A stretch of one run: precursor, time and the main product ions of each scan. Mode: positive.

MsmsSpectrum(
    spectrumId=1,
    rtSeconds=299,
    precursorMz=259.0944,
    mz=[97.0647,135.0781,201.0616,203.0328,203.0773,203.1044,205.0497,216.9480,217.0495,227.0696,228.0736,229.0482,230.0582,234.9436,236.9448,240.1438,252.9466,259.0962],
    rel_int=[4,6,5,7,4,5,11,5,10,6,4,22,4,9,9,5,24,100]
)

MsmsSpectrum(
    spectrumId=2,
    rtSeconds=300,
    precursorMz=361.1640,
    mz=[181.0689,204.0370,231.0285,232.0393,233.0464,234.0459,241.0736,243.0924,247.0618,259.0925,276.1319,289.1070,301.0615,315.1521,337.1294,343.1513,348.1022,351.1155],
    rel_int=[16,28,30,20,69,29,19,17,62,100,19,66,15,33,17,17,15,17]
)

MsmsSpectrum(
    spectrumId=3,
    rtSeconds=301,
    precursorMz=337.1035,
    mz=[133.0638,174.0681,182.9374,194.0629,239.1875,243.0929,252.1021,261.0305,280.1126,283.1158,284.7578,294.1181,297.9101,305.1155,313.0526,315.0794,326.1013,337.1045],
    rel_int=[10,8,8,9,8,16,8,9,8,8,10,9,8,8,8,8,8,100]
)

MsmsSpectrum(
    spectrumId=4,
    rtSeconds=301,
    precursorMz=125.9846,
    mz=[84.9586,102.9706],
    rel_int=[100,22]
)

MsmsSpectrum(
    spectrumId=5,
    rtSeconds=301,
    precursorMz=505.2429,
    mz=[119.0836,161.0579,169.0970,171.0791,217.1224,259.0946,279.1316,323.1629,367.1930,369.2005,370.2128,385.1975,411.2109,443.2275,469.2265,487.2395,488.2429,505.2422],
    rel_int=[20,46,19,21,22,22,19,20,22,49,19,62,18,32,21,41,20,100]
)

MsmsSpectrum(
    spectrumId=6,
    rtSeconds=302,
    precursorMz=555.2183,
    mz=[136.0506,153.0688,180.0900,189.0533,277.0871,381.8943,410.0153,424.1136,445.6801,456.8018,484.5073,493.0092,495.2069,496.2106,496.2771,528.2130,552.2112,555.2193],
    rel_int=[7,8,8,10,11,8,8,8,8,8,8,8,8,9,8,12,8,100]
)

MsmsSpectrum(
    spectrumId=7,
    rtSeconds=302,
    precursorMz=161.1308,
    mz=[91.0486,105.0683,113.9391,116.0011,117.9844,119.0155,119.0849,131.9965,146.1118,149.0111,161.1291],
    rel_int=[10,15,8,6,6,9,13,5,8,4,100]
)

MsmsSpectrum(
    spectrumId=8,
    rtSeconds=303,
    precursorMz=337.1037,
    mz=[81.0338,113.0009,125.0259,129.0898,159.1126,169.0167,176.0211,176.1473,178.0999,195.0535,232.0911,237.1188,262.8366,273.0851,292.9522,295.9411,312.9246,337.0993],
    rel_int=[11,13,11,17,25,10,16,11,12,18,17,11,19,18,11,11,34,100]
)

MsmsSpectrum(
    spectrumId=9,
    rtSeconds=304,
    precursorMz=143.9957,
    mz=[84.9569,97.0254,97.8530,101.9296,110.0347,120.0213,121.0541,122.0174,129.0613,133.0602,138.0173,138.0627,140.0218,141.0734,142.0387],
    rel_int=[25,14,7,16,17,11,14,100,43,18,19,6,12,12,13]
)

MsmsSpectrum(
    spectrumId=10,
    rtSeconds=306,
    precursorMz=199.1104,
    mz=[102.9655,117.9546,129.0678,140.9594,152.0784,155.0868,156.9588,158.0032,174.9725,175.9761,176.0044,176.9712,184.0890,192.9629,192.9801,194.0308,194.9891,199.1137],
    rel_int=[8,8,8,14,7,7,7,19,100,13,8,11,22,7,13,11,9,87]
)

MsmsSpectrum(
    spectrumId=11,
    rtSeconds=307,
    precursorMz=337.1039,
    mz=[116.9850,147.1161,158.0101,159.1168,160.9979,184.1171,185.0565,202.0727,205.0401,219.0281,220.0745,234.0945,271.0592,281.0706,294.9130,312.9328,322.8803,337.0996],
    rel_int=[18,14,22,20,18,20,19,15,14,15,16,12,13,18,30,29,13,100]
)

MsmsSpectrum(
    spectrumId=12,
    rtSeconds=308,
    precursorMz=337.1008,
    mz=[155.0455,167.0825,181.0184,211.0551,218.1808,238.0717,240.9391,252.2040,262.0614,290.0892,294.8780,295.1076,296.1080,298.8815,309.8874,318.2332,330.9137,337.1020],
    rel_int=[11,10,10,9,9,11,11,11,11,9,8,10,9,11,8,9,9,100]
)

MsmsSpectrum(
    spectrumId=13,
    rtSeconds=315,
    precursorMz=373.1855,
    mz=[96.0848,111.0226,111.0446,159.0408,159.1143,182.0981,187.0949,189.0553,221.9105,225.0485,228.1325,243.1021,245.1367,279.0733,301.1698,355.1479,370.8839,373.1844],
    rel_int=[5,5,21,5,5,4,49,5,5,5,4,6,20,5,5,4,5,100]
)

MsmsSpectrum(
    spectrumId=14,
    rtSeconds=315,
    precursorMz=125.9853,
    mz=[84.9584,109.0992,120.9807,125.9854],
    rel_int=[100,11,8,22]
)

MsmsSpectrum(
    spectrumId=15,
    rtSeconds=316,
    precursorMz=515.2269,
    mz=[133.0622,161.0584,162.0615,215.1049,279.1404,351.2002,393.1949,409.1953,411.2177,413.1942,419.1897,437.1920,455.2032,456.2049,469.2230,496.1393,497.2227,515.2260],
    rel_int=[7,47,6,7,9,7,10,8,16,8,7,12,11,9,6,7,6,100]
)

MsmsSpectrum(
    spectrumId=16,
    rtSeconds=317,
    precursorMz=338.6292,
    mz=[98.9743,116.9845,134.9948,153.0123,158.0070,159.1147,161.0573,176.0185,230.1174,234.0894,235.0867,243.0981,252.0843,264.1023,265.1167,282.1127,311.1474,337.1035],
    rel_int=[36,54,28,13,19,14,13,13,12,14,14,29,12,22,12,13,12,100]
)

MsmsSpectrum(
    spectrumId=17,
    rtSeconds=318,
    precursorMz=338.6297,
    mz=[98.9742,110.0352,116.9857,134.9948,135.0806,176.0218,179.0844,202.0714,204.0884,217.1611,220.0865,234.0878,243.0880,290.1057,291.0886,313.0578,323.9449,337.1037],
    rel_int=[45,12,12,22,14,36,16,12,15,14,11,21,23,17,13,12,12,100]
)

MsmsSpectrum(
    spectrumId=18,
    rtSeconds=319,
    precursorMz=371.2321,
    mz=[105.0327,106.0313,121.0628,151.1160,172.0866,187.1112,205.1228,241.0726,284.0865,308.1645,309.1703,310.1049,312.0840,313.1154,326.1736,327.1635,327.1862,354.0964],
    rel_int=[39,6,7,5,8,41,9,7,7,100,23,18,18,7,67,8,9,8]
)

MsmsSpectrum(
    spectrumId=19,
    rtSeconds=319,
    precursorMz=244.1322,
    mz=[97.0984,117.0692,130.0628,131.0470,131.0679,163.0243,176.0001,188.0663,189.0515,189.0766,216.9755,220.0203,227.0726,227.9541,229.0865,232.1140,234.9328,244.1337],
    rel_int=[8,11,32,9,11,9,10,84,14,15,13,6,10,14,28,15,9,100]
)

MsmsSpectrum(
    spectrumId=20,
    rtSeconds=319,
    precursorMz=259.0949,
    mz=[144.0665,169.0632,177.0543,187.0323,189.0529,201.0560,203.0770,205.0488,206.0534,217.0513,227.0668,229.0460,234.9391,236.8838,236.9441,252.9513,254.9574,259.0960],
    rel_int=[5,3,4,4,7,5,4,19,5,4,13,11,8,4,5,12,4,100]
)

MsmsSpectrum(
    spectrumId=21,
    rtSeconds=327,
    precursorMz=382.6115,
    mz=[175.0384,183.0811,187.0379,211.0722,229.0836,248.0562,257.0647,266.0689,267.0735,275.0726,285.0422,303.0513,321.0629,362.0994,371.1036,372.1054,380.1075,381.1094],
    rel_int=[8,4,5,5,14,4,28,60,3,25,7,21,4,13,100,7,27,5]
)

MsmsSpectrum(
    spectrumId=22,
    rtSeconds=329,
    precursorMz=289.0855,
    mz=[161.0352,175.0391,183.0787,211.0723,213.0512,229.0851,230.0845,248.0572,251.0671,257.0088,257.0641,266.0692,267.0794,275.0742,276.0799,278.0735,285.0442,287.0834],
    rel_int=[6,10,4,8,5,16,6,11,12,4,30,92,5,100,8,5,6,6]
)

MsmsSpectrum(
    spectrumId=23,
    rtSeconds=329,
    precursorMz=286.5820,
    mz=[152.0296,161.0331,170.0400,175.0401,187.0283,211.0744,215.0360,229.0818,248.0593,248.7286,257.0619,266.0674,273.0773,274.0920,275.0732,277.7891,278.0786,285.0378],
    rel_int=[3,5,4,8,4,5,5,24,7,4,22,87,11,3,100,4,7,5]
)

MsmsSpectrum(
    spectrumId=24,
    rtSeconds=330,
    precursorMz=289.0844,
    mz=[175.0425,185.0567,211.0752,213.0550,229.0852,230.0914,248.0601,251.0688,257.0629,266.0692,266.2690,267.0739,269.0746,273.0612,275.0746,284.0779,285.0427,287.0890],
    rel_int=[6,5,8,4,25,5,6,15,24,99,4,5,6,6,100,6,4,4]
)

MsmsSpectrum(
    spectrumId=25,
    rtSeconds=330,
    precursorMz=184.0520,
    mz=[113.0131,128.0588,131.9777,133.0368,138.0448,138.0975,142.0432,155.0888,157.0632,159.9679,161.0371,170.0161,170.0397,173.0430,175.0376,178.0394,179.0444,182.0467],
    rel_int=[7,11,7,7,7,7,9,7,8,22,95,7,100,23,7,7,27,13]
)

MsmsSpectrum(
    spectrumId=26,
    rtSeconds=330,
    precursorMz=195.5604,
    mz=[128.0611,129.0693,133.0410,134.0519,143.0229,152.0304,155.0857,161.0361,162.0448,165.9252,170.0413,173.0426,174.9754,179.0445,182.0482,184.0558,193.0562,194.0538],
    rel_int=[9,7,10,6,8,51,6,83,11,8,100,19,16,50,57,9,79,7]
)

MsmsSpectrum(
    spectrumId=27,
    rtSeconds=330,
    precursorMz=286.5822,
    mz=[155.0791,170.0357,185.8619,205.1882,211.0719,213.0594,214.0527,229.0852,234.0997,252.0290,254.1006,257.0492,266.0651,269.0737,273.0717,275.0344,275.0727,285.0402],
    rel_int=[5,9,7,7,6,6,6,21,5,6,5,5,22,5,6,5,100,8]
)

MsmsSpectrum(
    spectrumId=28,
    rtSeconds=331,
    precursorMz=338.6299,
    mz=[98.9753,140.0000,158.0116,176.0196,181.0272,182.0290,199.0349,200.0716,211.0732,227.0575,233.1313,234.0874,237.1217,243.0887,261.0612,265.0916,273.1483,337.1009],
    rel_int=[10,9,49,40,12,9,22,9,8,10,9,13,16,10,10,11,8,100]
)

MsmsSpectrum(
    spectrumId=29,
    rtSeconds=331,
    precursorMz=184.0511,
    mz=[84.9586,121.0047,133.0426,141.0686,141.9579,142.0805,142.9812,152.0271,156.9790,156.9956,160.0168,161.0352,170.0382,171.0407,173.0461,179.0156,179.0450,182.0440],
    rel_int=[29,14,14,13,11,17,18,15,16,12,17,62,100,14,24,12,79,26]
)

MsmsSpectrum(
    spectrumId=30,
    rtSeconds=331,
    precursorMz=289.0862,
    mz=[74.9118,175.0365,179.0477,211.0745,213.0482,229.0848,251.0592,257.0621,257.2419,258.0639,266.0692,267.0753,269.0749,270.9165,273.0584,275.0739,276.0659,285.0411],
    rel_int=[8,24,9,10,8,44,17,31,9,8,50,11,13,8,8,100,11,25]
)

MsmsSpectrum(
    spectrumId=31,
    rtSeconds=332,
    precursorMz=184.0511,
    mz=[116.0025,131.9746,133.9640,141.9567,156.1367,157.8508,159.9696,162.8410,164.0372,170.0212,170.0415,171.0304,172.8106,172.9677,173.0490,177.9776,179.0467,182.0502],
    rel_int=[20,35,36,39,46,30,14,17,41,41,99,35,20,31,25,28,87,100]
)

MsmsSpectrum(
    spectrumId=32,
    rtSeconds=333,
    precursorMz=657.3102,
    mz=[173.0604,189.0877,227.0918,227.1207,245.1363,267.1202,286.0421,411.0581,413.1224,413.1764,414.1851,425.2238,443.3221,453.2077,456.3186,532.4144,541.3944,657.3087],
    rel_int=[2,2,2,2,7,5,2,2,2,17,2,2,3,6,2,2,2,100]
)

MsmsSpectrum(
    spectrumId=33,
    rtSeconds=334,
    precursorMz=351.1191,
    mz=[90.9766,125.0195,191.0673,207.0573,214.9376,229.0846,254.7882,262.0454,268.1969,295.0545,303.0423,320.9106,333.2467,348.9991,349.0617,349.1402,349.1742,351.1180],
    rel_int=[3,3,3,2,3,4,4,3,3,34,3,3,4,3,12,5,3,100]
)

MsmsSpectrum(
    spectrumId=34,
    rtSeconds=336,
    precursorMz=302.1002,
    mz=[128.9903,191.0557,200.0872,215.0614,234.9319,242.1177,244.0673,258.0758,259.0867,262.1032,265.8010,269.0634,271.0852,271.1107,281.9258,287.0755,294.9661,302.1019],
    rel_int=[6,6,7,6,6,6,10,13,8,11,6,27,7,9,6,21,6,100]
)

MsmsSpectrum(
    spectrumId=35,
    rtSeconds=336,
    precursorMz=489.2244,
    mz=[262.1731,263.1740,264.0954,286.1709,373.1747,399.2229,401.2445,402.2445,405.2367,414.2686,427.2307,445.2312,446.2420,446.8627,464.8767,469.2374,486.3262,489.2237],
    rel_int=[1,1,2,1,6,1,8,2,2,1,2,18,3,1,2,1,3,100]
)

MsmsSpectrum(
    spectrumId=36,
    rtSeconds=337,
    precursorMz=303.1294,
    mz=[131.9881,152.0302,152.0549,159.0311,172.0398,178.0303,206.0785,215.0622,225.7452,240.1085,241.1066,243.0903,249.1133,258.0754,261.1238,269.0721,286.0653,287.0762],
    rel_int=[29,21,20,21,38,23,54,27,21,100,28,20,40,76,23,50,42,45]
)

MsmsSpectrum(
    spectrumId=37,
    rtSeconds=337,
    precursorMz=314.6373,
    mz=[179.0836,206.0772,218.1087,219.0857,226.0925,227.1161,228.0937,230.1025,231.1045,239.0993,240.1070,241.1169,249.1132,252.1198,258.1189,261.1212,262.1039,271.1085],
    rel_int=[5,23,7,20,7,7,7,7,14,10,100,6,76,5,8,7,18,25]
)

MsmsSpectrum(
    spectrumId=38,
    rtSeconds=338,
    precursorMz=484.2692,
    mz=[193.1003,205.1010,259.1528,261.1659,273.1613,275.1802,279.1706,301.1969,341.2244,359.2362,360.2369,377.2476,403.2196,405.2375,421.2393,467.2451,468.2396,484.2656],
    rel_int=[15,34,14,40,38,19,28,14,15,86,41,100,29,27,36,89,26,55]
)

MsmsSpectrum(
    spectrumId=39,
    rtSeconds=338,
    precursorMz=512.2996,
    mz=[206.0934,242.9145,251.0678,253.0645,281.0808,283.0844,291.1814,304.2050,315.1881,323.0732,337.1423,338.1579,354.6511,368.1926,449.2052,453.5082,482.0314,512.3005],
    rel_int=[5,5,17,5,17,8,12,6,7,5,6,5,5,5,5,5,6,100]
)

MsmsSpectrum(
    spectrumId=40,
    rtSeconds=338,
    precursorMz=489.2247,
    mz=[229.0830,261.1522,261.1800,314.8428,368.8816,373.1816,386.1052,396.2548,401.2454,402.2446,410.8355,445.2314,446.2352,446.8637,464.8707,465.8711,482.8913,489.2236],
    rel_int=[5,4,12,4,9,9,4,4,12,5,4,12,4,9,14,4,4,100]
)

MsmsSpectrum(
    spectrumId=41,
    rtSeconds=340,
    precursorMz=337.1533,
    mz=[159.0704,177.0108,196.0907,214.0641,216.0822,223.7901,230.1776,250.0729,254.0857,266.1474,271.2197,273.0659,287.0060,312.9155,317.0392,328.1566,335.2606,337.1527],
    rel_int=[2,2,2,2,2,3,3,2,2,3,3,3,3,2,2,2,3,100]
)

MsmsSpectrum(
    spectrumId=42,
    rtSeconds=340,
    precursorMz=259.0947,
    mz=[107.0888,109.0677,201.0501,205.0536,217.0491,226.1250,227.0627,229.0485,230.0532,230.1146,232.1648,234.9435,236.9462,237.0625,244.0739,252.9533,253.9457,259.0970],
    rel_int=[6,7,15,15,8,10,10,20,10,6,7,23,14,7,12,18,11,100]
)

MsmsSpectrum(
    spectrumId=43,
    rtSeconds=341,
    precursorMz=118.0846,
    mz=[98.9726,100.1125,118.0838],
    rel_int=[7,5,100]
)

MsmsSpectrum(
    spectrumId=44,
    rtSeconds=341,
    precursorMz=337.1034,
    mz=[134.1036,134.9994,159.1104,212.9847,217.0389,219.1614,224.9972,232.0905,238.9131,240.0502,268.9959,295.9286,312.0236,312.9175,312.9470,315.8791,326.9402,337.1039],
    rel_int=[8,7,7,7,7,11,7,9,8,8,8,8,7,9,7,9,8,100]
)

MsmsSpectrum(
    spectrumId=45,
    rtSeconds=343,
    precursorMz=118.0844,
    mz=[96.0114,105.6365,118.0853],
    rel_int=[13,13,100]
)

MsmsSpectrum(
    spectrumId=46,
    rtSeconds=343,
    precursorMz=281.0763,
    mz=[80.9478,102.9695,119.0858,159.1181,162.0044,180.0739,194.0421,196.0383,224.0638,230.9316,236.0052,238.7484,248.1108,252.9339,266.1460,275.0552,276.0688,281.0733],
    rel_int=[3,4,4,9,3,5,4,6,5,4,5,4,4,5,9,4,4,100]
)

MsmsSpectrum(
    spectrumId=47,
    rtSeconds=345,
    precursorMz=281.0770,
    mz=[229.0711,281.0774],
    rel_int=[1,100]
)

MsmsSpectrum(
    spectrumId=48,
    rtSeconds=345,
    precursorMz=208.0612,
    mz=[143.9982,148.0192,160.8197,162.0162,167.0367,174.9879,176.0420,183.0764,184.0530,185.0463,185.2182,186.0231,190.2214,194.0506,194.2328,197.0542,200.0471,208.0605],
    rel_int=[10,6,7,6,8,7,7,6,6,100,8,6,6,43,7,17,7,44]
)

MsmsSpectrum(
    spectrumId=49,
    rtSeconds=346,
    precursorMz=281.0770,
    mz=[281.0774],
    rel_int=[100]
)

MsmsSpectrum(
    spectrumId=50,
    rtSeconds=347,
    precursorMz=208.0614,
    mz=[125.9859,128.9478,154.0440,161.0177,167.0355,176.0441,183.0494,183.0758,184.0520,185.0207,185.0471,187.1484,192.1007,194.0515,195.0558,196.0388,199.0592,208.0623],
    rel_int=[6,8,6,7,5,10,6,9,10,10,98,7,6,100,5,5,8,55]
)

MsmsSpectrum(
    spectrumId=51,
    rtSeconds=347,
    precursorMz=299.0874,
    mz=[161.0109,172.0857,175.0403,229.0506,243.0620,244.0154,258.0664,259.0988,265.0544,270.0607,277.0359,277.1271,281.0672,281.1163,288.0824,290.0673,296.0876,299.0907],
    rel_int=[20,19,30,25,29,22,24,22,25,23,29,20,26,20,35,36,100,52]
)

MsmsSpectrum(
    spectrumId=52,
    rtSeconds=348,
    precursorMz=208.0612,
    mz=[125.9851,128.9494,147.0207,162.0043,167.0372,169.0687,170.0189,176.0393,182.0751,185.0451,185.7962,194.0515,198.0670,199.0563,200.0475,201.0619,204.0598,208.0600],
    rel_int=[3,6,3,4,7,4,3,14,7,100,4,64,8,9,16,4,5,44]
)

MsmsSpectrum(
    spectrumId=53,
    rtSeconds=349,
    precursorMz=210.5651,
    mz=[103.0392,129.0688,147.0206,157.0657,162.0425,165.9511,176.0390,181.0611,183.0777,185.0454,186.0483,188.0549,194.0526,197.0566,198.0680,199.0581,208.0613,209.0606],
    rel_int=[7,5,7,5,7,6,14,5,5,100,6,6,69,25,12,10,59,10]
)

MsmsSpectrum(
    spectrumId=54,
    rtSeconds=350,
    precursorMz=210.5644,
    mz=[128.0592,149.0260,153.0201,155.0912,167.0427,169.0598,181.0636,181.0793,185.0474,186.9699,194.0509,194.0950,195.0464,197.0529,198.0675,199.0578,200.0458,208.0618],
    rel_int=[17,15,9,9,16,9,10,9,89,9,76,11,11,53,12,32,16,100]
)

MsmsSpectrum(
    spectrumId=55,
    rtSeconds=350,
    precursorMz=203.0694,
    mz=[99.0418,107.0885,147.1166,167.0684,171.0577,173.0470,175.0372,175.0984,182.0898,183.0923,186.0576,191.0681,192.0385,195.1134,196.1141,197.1124,201.0959,203.0703],
    rel_int=[10,12,11,10,20,13,17,12,10,10,16,36,19,11,53,20,13,100]
)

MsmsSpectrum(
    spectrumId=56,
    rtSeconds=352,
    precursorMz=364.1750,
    mz=[159.1165,175.0377,187.0385,199.0752,203.0693,227.0696,228.0692,245.0468,245.0809,246.0827,319.0463,323.1490,329.1374,330.1372,331.1002,340.1078,347.1463,348.1513],
    rel_int=[4,28,4,6,15,49,5,5,100,8,8,5,78,10,7,12,55,5]
)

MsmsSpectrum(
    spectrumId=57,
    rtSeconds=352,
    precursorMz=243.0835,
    mz=[113.9644,131.0544,153.9152,170.1375,175.0376,187.0395,188.0426,189.0104,189.0537,199.0781,202.0840,203.0675,217.0808,227.0715,231.7516,234.0718,241.0759,243.0864],
    rel_int=[17,13,16,12,100,17,18,13,23,12,18,28,42,58,12,15,12,31]
)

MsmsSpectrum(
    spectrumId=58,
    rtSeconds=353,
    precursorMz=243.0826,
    mz=[85.0664,113.9642,131.9717,134.0125,147.0456,154.9924,175.0383,181.0708,184.0508,186.0614,187.0358,189.0544,199.0382,207.9982,217.0867,226.0665,227.0663,229.0727],
    rel_int=[14,39,31,15,23,16,100,15,17,14,24,26,17,13,27,13,60,17]
)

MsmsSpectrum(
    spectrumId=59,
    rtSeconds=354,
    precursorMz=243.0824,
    mz=[97.9903,113.9627,131.9727,147.0444,153.0682,154.9865,159.0370,171.0811,174.0271,175.0380,184.0498,185.0483,189.0190,189.0437,190.0552,201.0554,217.0744,227.0684],
    rel_int=[12,20,16,11,9,12,9,17,8,100,9,11,13,9,9,14,18,27]
)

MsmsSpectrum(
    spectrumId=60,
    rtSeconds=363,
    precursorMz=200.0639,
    mz=[106.9877,158.0303,158.9686,168.0424,168.9579,175.9488,175.9721,176.0414,176.9719,177.0479,177.0868,185.0477,185.1688,186.0544,188.0508,191.0636,194.0557,197.0543],
    rel_int=[17,15,29,56,15,18,16,47,28,100,17,75,14,50,33,26,25,32]
)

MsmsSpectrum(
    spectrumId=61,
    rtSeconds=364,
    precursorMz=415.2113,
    mz=[107.0826,119.0839,120.0869,129.0513,135.0803,205.0433,243.0645,259.0952,270.0684,281.1372,288.0856,296.0799,297.0906,333.0695,392.1221,401.1129,410.1235,415.2085],
    rel_int=[4,100,13,3,14,4,3,10,3,3,3,4,4,5,3,10,3,16]
)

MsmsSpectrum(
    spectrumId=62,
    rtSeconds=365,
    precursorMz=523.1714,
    mz=[259.0943,260.1003,261.1012,265.0820,266.0862,281.0763,282.0811,283.0939,288.0827,296.0780,299.0869,300.0903,391.1205,399.1173,400.1275,401.1173,408.1212,416.1129],
    rel_int=[3,2,2,100,17,24,3,1,1,4,7,1,1,3,1,2,2,3]
)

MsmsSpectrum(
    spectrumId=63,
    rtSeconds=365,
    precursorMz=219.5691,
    mz=[116.0538,130.9784,138.0185,147.0424,147.9939,161.1271,162.0584,170.9637,175.0172,176.0387,177.1655,186.0304,200.0446,203.0344,207.0418,208.0599,209.0570,218.0479],
    rel_int=[8,10,9,12,10,8,9,7,17,18,9,7,16,9,100,48,8,24]
)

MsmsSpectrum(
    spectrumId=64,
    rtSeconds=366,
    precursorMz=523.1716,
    mz=[189.0522,259.0956,260.0976,261.1022,262.0976,265.0818,266.0861,281.0755,282.0810,287.0753,296.0802,299.0880,333.0613,401.1076,410.1227,416.1206,521.1525,521.6652],
    rel_int=[2,8,5,5,3,100,13,22,3,5,6,5,4,3,3,3,4,3]
)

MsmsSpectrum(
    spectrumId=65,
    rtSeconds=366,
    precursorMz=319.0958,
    mz=[176.0418,205.0495,241.0831,243.0650,259.0973,260.0988,278.0681,281.0764,287.0752,296.0797,297.0823,299.0865,305.0854,306.0856,307.0824,308.0907,315.0547,317.0924],
    rel_int=[4,6,5,5,29,7,11,29,30,81,5,10,100,4,5,7,7,9]
)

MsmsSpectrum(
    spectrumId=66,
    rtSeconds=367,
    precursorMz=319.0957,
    mz=[189.0561,198.0675,217.0536,229.0438,244.0725,259.0952,260.0994,278.0676,281.0762,287.0737,296.0799,297.0805,299.0834,305.0848,306.0871,314.0940,315.0512,317.0957],
    rel_int=[4,4,5,5,4,28,4,10,24,40,87,4,9,100,4,4,11,5]
)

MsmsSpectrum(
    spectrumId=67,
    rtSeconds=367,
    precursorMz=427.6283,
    mz=[176.0366,198.0649,241.0849,259.0978,278.0676,287.0748,288.0732,296.0795,305.0855,315.0508,333.0646,334.0631,361.0579,379.0720,407.1176,416.1208,417.1284,425.1270],
    rel_int=[6,9,6,26,12,43,6,42,16,9,29,6,8,8,10,100,9,32]
)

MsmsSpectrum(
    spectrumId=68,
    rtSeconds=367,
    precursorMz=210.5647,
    mz=[128.0593,141.0681,156.0261,158.0319,162.0448,167.0356,167.1967,175.9774,176.0408,176.1441,182.0079,185.0464,187.0761,188.0479,194.0498,197.0545,199.0647,208.0574],
    rel_int=[6,4,4,5,4,28,4,3,89,4,4,100,4,10,51,14,6,26]
)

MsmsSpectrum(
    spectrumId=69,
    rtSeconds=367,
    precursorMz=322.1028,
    mz=[168.0298,208.1836,242.0917,243.0636,259.1077,260.0987,281.0357,281.0782,282.0767,283.0917,297.0885,298.0818,299.0872,300.0850,306.0886,307.0765,308.0866,308.8993],
    rel_int=[2,2,2,2,4,3,4,100,13,2,4,3,29,3,5,2,2,2]
)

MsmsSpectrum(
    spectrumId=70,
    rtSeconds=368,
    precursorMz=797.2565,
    mz=[259.0974,281.0774,282.0816,283.0849,299.0873,300.0897,416.1136,536.1567,536.6620,537.1670,539.1680,540.1691,541.1757],
    rel_int=[2,100,18,3,34,5,1,4,2,1,48,11,2]
)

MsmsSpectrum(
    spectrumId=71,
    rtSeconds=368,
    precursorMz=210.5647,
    mz=[84.9578,142.9797,143.9949,148.0778,162.0097,167.0335,167.1615,169.0532,176.0386,185.0469,185.2283,186.0526,188.0465,194.0507,197.0539,199.0511,201.0518,208.0579],
    rel_int=[9,6,11,6,7,24,6,9,72,100,6,7,13,25,40,8,8,30]
)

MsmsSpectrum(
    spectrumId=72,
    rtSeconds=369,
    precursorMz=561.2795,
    mz=[81.0287,141.0530,142.0597,189.0565,243.1694,245.1782,259.0931,260.0988,261.1831,272.0593,281.0764,300.0890,303.1920,304.1645,304.1964,337.0987,434.1233,542.0347],
    rel_int=[7,9,4,5,39,6,28,11,6,5,5,5,100,10,9,6,4,5]
)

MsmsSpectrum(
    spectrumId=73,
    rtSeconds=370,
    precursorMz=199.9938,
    mz=[106.9914,125.0014,138.0701,139.0411,149.0234,154.9541,158.0031,158.9629,167.0278,168.0253,174.9684,175.9722,176.0374,185.0472,194.0548,194.9853,195.0589,197.0580],
    rel_int=[24,37,13,14,15,14,24,23,17,14,26,32,100,66,54,21,18,52]
)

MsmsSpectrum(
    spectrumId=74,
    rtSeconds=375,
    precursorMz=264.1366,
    mz=[103.0554,129.0746,131.0481,133.0829,135.0232,152.9472,158.9254,167.0003,188.9746,194.9011,204.8771,207.0958,225.1722,230.9296,234.2685,234.9498,261.0635,264.1390],
    rel_int=[12,12,100,6,11,10,11,7,7,9,8,11,10,16,18,7,7,82]
)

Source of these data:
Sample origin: Citrus sinensis
MS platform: maXis 4G
Preparation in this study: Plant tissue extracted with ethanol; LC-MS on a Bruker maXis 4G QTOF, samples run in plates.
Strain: Temple
Material: Leaf
Hlb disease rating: 3.5
Genotype: rootstock: Cleopatra Mandarin
Study: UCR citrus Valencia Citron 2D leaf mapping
